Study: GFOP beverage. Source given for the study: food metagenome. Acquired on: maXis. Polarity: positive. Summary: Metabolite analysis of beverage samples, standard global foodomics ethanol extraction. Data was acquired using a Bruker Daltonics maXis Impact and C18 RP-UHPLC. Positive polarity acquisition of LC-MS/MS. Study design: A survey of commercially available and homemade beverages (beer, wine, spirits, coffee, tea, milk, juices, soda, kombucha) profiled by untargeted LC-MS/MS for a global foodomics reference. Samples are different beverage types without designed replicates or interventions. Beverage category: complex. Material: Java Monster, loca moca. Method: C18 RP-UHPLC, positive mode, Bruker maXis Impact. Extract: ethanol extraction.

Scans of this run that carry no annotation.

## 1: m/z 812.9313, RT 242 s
155.080 18
229.118 17
284.124 100
369.212 20
397.208 46
496.276 22
625.319 29
633.820 18
642.345 39
690.364 16

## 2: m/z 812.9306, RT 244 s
155.080 19
246.141 26
284.123 100
369.211 19
397.210 47
492.253 18
496.278 35
625.320 25
642.345 37
643.344 19

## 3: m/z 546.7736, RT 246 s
129.101 21
146.058 17
159.091 20
183.148 14
188.070 100
189.084 15
205.097 19
211.143 8
428.216 7
529.262 7

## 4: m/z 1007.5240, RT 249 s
201.121 54
229.117 79
330.165 37
342.202 47
471.245 77
478.251 41
540.271 35
558.278 100
705.378 41
939.977 35

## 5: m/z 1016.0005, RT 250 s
183.149 12
211.144 17
212.102 10
325.187 17
415.233 25
416.238 6
535.326 6
983.503 7
984.000 7
1016.001 100

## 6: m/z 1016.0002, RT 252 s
183.148 13
211.142 16
212.102 9
325.186 21
415.237 28
416.237 8
422.240 9
913.946 7
984.002 7
1015.996 100

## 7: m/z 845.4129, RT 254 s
183.148 100
184.149 13
188.069 14
205.096 15
211.142 57
268.165 13
318.182 14
415.235 51
416.236 13
845.413 73

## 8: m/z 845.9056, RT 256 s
183.148 100
188.071 15
211.143 54
268.163 16
415.234 53
416.238 14
484.238 14
743.860 14
744.365 13
845.905 86

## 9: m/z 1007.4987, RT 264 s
183.148 13
211.143 23
212.102 13
325.188 15
415.234 40
416.237 12
422.242 6
535.321 7
905.460 7
1007.501 100

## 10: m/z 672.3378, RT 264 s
146.062 14
159.090 16
183.146 26
184.109 19
188.069 100
189.071 12
205.097 30
211.142 15
212.102 21
325.187 15

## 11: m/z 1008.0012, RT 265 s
183.148 16
211.143 20
212.101 11
325.186 16
415.233 47
416.235 14
422.242 8
535.325 7
546.277 8
1008.005 100

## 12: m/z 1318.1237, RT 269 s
211.144 8
415.234 27
534.219 8
605.258 20
606.258 9
690.342 16
718.342 34
719.344 14
929.444 9
1318.120 100

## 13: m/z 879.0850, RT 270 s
183.148 100
188.071 71
205.095 49
211.144 47
212.102 44
415.236 95
513.750 25
690.346 28
718.341 88
719.348 29

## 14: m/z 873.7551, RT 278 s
183.148 68
188.070 100
205.096 64
211.143 54
212.100 23
415.234 98
416.238 29
605.258 32
718.340 62
719.343 23

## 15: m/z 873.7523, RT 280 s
183.148 58
188.069 88
205.097 55
211.144 42
212.102 37
415.234 100
416.237 34
534.218 22
605.258 30
718.340 53

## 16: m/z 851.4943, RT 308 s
169.132 63
183.148 29
211.144 41
231.170 47
338.133 48
409.208 63
437.204 100
438.204 32
441.308 39
550.285 41

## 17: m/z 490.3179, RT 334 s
88.076 15
114.090 10
132.104 11
135.081 12
173.096 11
265.177 8
490.317 100

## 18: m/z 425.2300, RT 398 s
131.001 8
149.011 7
279.479 4
297.489 5
425.229 100

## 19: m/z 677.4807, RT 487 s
184.072 80
677.479 100

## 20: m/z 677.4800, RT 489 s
184.072 100
365.109 4
677.483 70

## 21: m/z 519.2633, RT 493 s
307.112 8
363.175 13
364.173 7
419.244 5
519.259 100

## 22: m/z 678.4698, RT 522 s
184.072 100
185.073 10
365.105 5
678.469 17

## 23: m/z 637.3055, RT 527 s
147.117 10
337.022 36
393.085 56
469.116 10
525.182 37
526.181 13
581.243 100
582.247 36
583.247 6
637.306 29

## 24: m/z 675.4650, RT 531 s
184.071 5
675.467 100

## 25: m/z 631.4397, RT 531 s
283.262 3
631.439 100

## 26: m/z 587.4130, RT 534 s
558.018 5
587.412 100

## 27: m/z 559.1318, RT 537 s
223.068 6
299.056 5
301.058 6
356.066 5
357.067 11
559.132 100

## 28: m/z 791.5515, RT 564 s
184.073 14
603.537 4
605.552 6
791.552 100

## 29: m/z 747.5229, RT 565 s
184.074 4
365.104 4
747.523 100

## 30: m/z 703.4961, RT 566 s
312.296 2
365.109 7
603.536 2
699.984 3
700.472 2
703.499 100

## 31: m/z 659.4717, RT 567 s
184.073 10
312.293 2
365.102 2
659.472 100

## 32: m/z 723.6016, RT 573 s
723.459 1
723.602 100

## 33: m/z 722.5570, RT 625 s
365.108 1
722.555 100

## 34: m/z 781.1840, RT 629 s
223.061 8
299.059 7
300.066 8
355.069 12
356.075 8
357.067 8
359.033 6
365.105 7
372.103 7
781.188 100

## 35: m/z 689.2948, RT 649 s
195.088 4
271.187 7
293.174 4
327.249 3
411.347 13
521.381 100
522.386 37
523.387 8
547.475 8
686.436 4

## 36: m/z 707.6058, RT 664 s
203.053 1
365.100 1
705.589 2
707.606 100

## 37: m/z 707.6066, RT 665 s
203.049 2
365.105 1
535.415 1
705.502 1
705.592 6
707.607 100

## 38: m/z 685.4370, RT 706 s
685.437 100

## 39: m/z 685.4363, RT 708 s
685.436 100

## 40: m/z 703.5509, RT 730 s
293.206 4
321.242 17
365.107 4
383.315 7
447.310 7
615.507 7
616.499 5
701.530 8
703.549 100

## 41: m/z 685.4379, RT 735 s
123.041 3
685.437 100

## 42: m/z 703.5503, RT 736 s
321.236 13
365.103 5
383.314 4
447.306 6
449.324 5
615.495 7
616.491 4
617.504 6
703.549 100

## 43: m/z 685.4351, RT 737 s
215.999 3
685.436 100

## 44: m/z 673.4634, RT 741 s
90.977 4
327.253 5
489.391 6
605.474 100
606.477 37
607.479 12

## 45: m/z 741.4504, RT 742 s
327.256 10
355.284 5
411.345 6
412.355 4
433.325 5
489.387 5
490.399 5
605.476 100
606.478 51
607.479 11

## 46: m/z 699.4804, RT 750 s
311.282 5
327.252 8
349.240 4
353.263 4
383.314 4
521.458 7
522.458 4
631.492 100
632.499 48
633.498 10

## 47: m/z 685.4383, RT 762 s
383.316 6
405.293 5
573.484 5
617.514 9
618.508 5
619.497 5
683.459 5
683.523 53
685.437 100

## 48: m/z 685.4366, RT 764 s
377.261 3
405.287 4
617.511 19
618.518 6
619.496 16
620.498 5
683.524 24
685.438 100

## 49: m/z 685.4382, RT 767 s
311.300 4
617.511 42
618.521 16
619.489 8
620.498 5
683.526 8
685.439 100

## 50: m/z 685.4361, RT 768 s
617.511 21
618.513 10
619.495 10
683.516 6
685.437 100
